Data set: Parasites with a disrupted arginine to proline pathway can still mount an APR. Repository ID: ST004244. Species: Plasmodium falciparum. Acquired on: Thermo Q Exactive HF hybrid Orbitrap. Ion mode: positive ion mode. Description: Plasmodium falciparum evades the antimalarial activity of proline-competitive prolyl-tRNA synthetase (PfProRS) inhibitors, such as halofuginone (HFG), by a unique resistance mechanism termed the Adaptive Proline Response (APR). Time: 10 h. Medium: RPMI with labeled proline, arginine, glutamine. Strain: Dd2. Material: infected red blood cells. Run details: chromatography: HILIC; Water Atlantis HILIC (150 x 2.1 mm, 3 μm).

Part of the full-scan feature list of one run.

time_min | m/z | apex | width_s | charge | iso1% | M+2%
1.12 | 197.173 | 3.9e5 | 5 | 1 | 9 | -
1.13 | 195.087 | 1.6e6 | 3 | - | - | -
1.13 | 272.969 | 7.6e5 | 7 | - | - | -
1.13 | 145.170 | 6.2e5 | 3 | - | - | -
1.13 | 324.076 | 4.7e5 | 6 | - | - | -
1.13 | 341.102 | 4.4e5 | 8 | 1 | 10 | -
1.13 | 146.154 | 3.8e5 | 5 | - | - | -
1.14 | 250.987 | 2.1e6 | 3 | 1 | 3 | -
1.14 | 128.143 | 1.4e6 | 3 | - | - | -
1.14 | 269.034 | 6.4e5 | 9 | - | - | -
1.14 | 294.951 | 3.5e5 | 5 | - | - | -
1.14 | 153.077 | 4.6e5 | 7 | - | - | -
1.15 | 158.027 | 1.0e6 | 3 | - | - | -
1.15 | 125.090 | 9.2e5 | 1 | 1 | 4 | -
1.16 | 103.131 | 1.2e6 | 14 | - | - | -
1.16 | 118.065 | 4.4e5 | 4 | - | - | -
1.16 | 141.000 | 4.0e5 | 3 | - | - | -
1.17 | 100.075 | 2.6e6 | 2 | - | - | -
1.17 | 250.987 | 1.9e6 | 1 | - | - | -
1.17 | 195.087 | 1.7e6 | 2 | - | - | -
1.18 | 125.090 | 9.8e5 | 2 | - | - | -
1.18 | 141.000 | 3.6e5 | 4 | - | - | -
1.19 | 250.987 | 1.8e6 | 9 | - | - | -
1.20 | 100.075 | 2.9e6 | 5 | - | - | -
1.20 | 171.185 | 1.4e6 | 4 | - | - | -
1.20 | 128.143 | 1.3e6 | 5 | - | - | -
1.20 | 100.112 | 7.6e5 | 3 | - | - | -
1.20 | 153.077 | 5.2e5 | 4 | - | - | -
1.21 | 355.062 | 3.3e6 | 8 | 1 | 21 | 4
1.23 | 118.123 | 4.4e5 | 12 | - | - | -
1.23 | 197.173 | 4.2e5 | 3 | - | - | -
1.25 | 75.100 | 5.5e5 | 1 | - | - | -
1.25 | 118.065 | 4.4e5 | 7 | - | - | -
1.28 | 171.185 | 1.3e6 | 3 | - | - | -
1.28 | 100.076 | 3.0e6 | 2 | - | - | -
1.28 | 141.000 | 3.8e5 | 3 | - | - | -
1.29 | 128.143 | 1.1e6 | 3 | - | - | -
1.29 | 186.221 | 1.0e6 | 4 | - | - | -
1.30 | 100.112 | 6.8e5 | 4 | - | - | -
1.30 | 125.091 | 1.1e6 | 1 | - | - | -
1.30 | 153.077 | 5.3e5 | 7 | - | - | -
1.31 | 158.027 | 9.9e5 | 3 | - | - | -
1.33 | 128.143 | 1.1e6 | 2 | - | - | -
1.33 | 186.221 | 1.0e6 | 2 | - | - | -
1.33 | 196.169 | 3.0e6 | 16 | 1 | 14 | 1
1.33 | 100.076 | 2.9e6 | 3 | - | - | -
1.33 | 194.154 | 3.4e5 | 2 | - | - | -
1.34 | 100.112 | 5.8e5 | 4 | - | - | -
1.34 | 250.987 | 1.2e6 | 3 | - | - | -
1.34 | 128.143 | 1.0e6 | 3 | - | - | -
1.34 | 186.221 | 9.6e5 | 2 | - | - | -
1.35 | 158.027 | 9.7e5 | 3 | - | - | -
1.35 | 216.085 | 5.3e5 | 3 | - | - | -
1.36 | 100.076 | 3.0e6 | 2 | - | - | -
1.38 | 195.088 | 2.0e6 | 3 | - | - | -
1.38 | 186.221 | 1.0e6 | 4 | - | - | -
1.38 | 153.077 | 5.8e5 | 4 | - | - | -
1.38 | 197.173 | 4.5e5 | 5 | - | - | -
1.39 | 194.154 | 3.5e5 | 1 | - | - | -
1.40 | 100.075 | 3.2e6 | 4 | - | - | -
1.40 | 265.003 | 2.4e6 | 3 | 1 | 3 | -
1.40 | 128.143 | 8.8e5 | 4 | - | - | -
1.40 | 118.065 | 4.7e5 | 1 | - | - | -
1.41 | 196.169 | 3.3e6 | 18 | - | - | -
1.41 | 195.088 | 2.1e6 | 2 | - | - | -
1.41 | 153.077 | 6.4e5 | 2 | - | - | -
1.41 | 194.154 | 3.6e5 | 2 | - | - | -
1.42 | 223.988 | 3.4e5 | 34 | - | - | -
1.42 | 171.149 | 3.4e5 | 17 | - | - | -
1.43 | 158.027 | 1.1e6 | 7 | - | - | -
1.43 | 141.000 | 3.8e5 | 2 | - | - | -
1.44 | 186.221 | 1.1e6 | 2 | - | - | -
1.44 | 195.088 | 2.1e6 | 3 | 1 | 9 | 1
1.44 | 250.987 | 1.2e6 | 3 | - | - | -
1.44 | 153.077 | 6.9e5 | 2 | - | - | -
1.45 | 103.131 | 5.0e5 | 1 | - | - | -
1.45 | 197.173 | 4.4e5 | 4 | 1 | 8 | -
1.46 | 100.076 | 2.9e6 | 2 | 1 | 6 | -
1.46 | 186.221 | 1.0e6 | 5 | - | - | -
1.46 | 194.154 | 3.4e5 | 3 | - | - | -
1.46 | 171.185 | 7.2e5 | 1 | - | - | -
1.46 | 128.143 | 6.7e5 | 4 | - | - | -
1.46 | 118.065 | 4.4e5 | 3 | - | - | -
1.47 | 100.075 | 3.3e6 | 4 | - | - | -
1.47 | 153.077 | 6.0e5 | 1 | - | - | -
1.48 | 100.076 | 2.9e6 | 2 | - | - | -
1.48 | 158.027 | 1.0e6 | 2 | - | - | -
1.48 | 171.185 | 6.6e5 | 1 | - | - | -
1.48 | 141.000 | 3.6e5 | 4 | - | - | -
1.49 | 118.065 | 4.4e5 | 1 | - | - | -
1.49 | 100.075 | 3.1e6 | 2 | - | - | -
1.49 | 201.232 | 1.4e6 | 10 | - | - | -
1.49 | 153.077 | 6.6e5 | 1 | - | - | -
1.50 | 171.185 | 6.3e5 | 2 | - | - | -
1.51 | 158.027 | 9.9e5 | 7 | - | - | -
1.53 | 250.987 | 1.2e6 | 6 | - | - | -
1.53 | 153.077 | 7.0e5 | 3 | - | - | -
1.53 | 118.065 | 4.2e5 | 2 | - | - | -
1.53 | 141.000 | 3.4e5 | 2 | - | - | -
1.54 | 194.154 | 3.4e5 | 2 | - | - | -
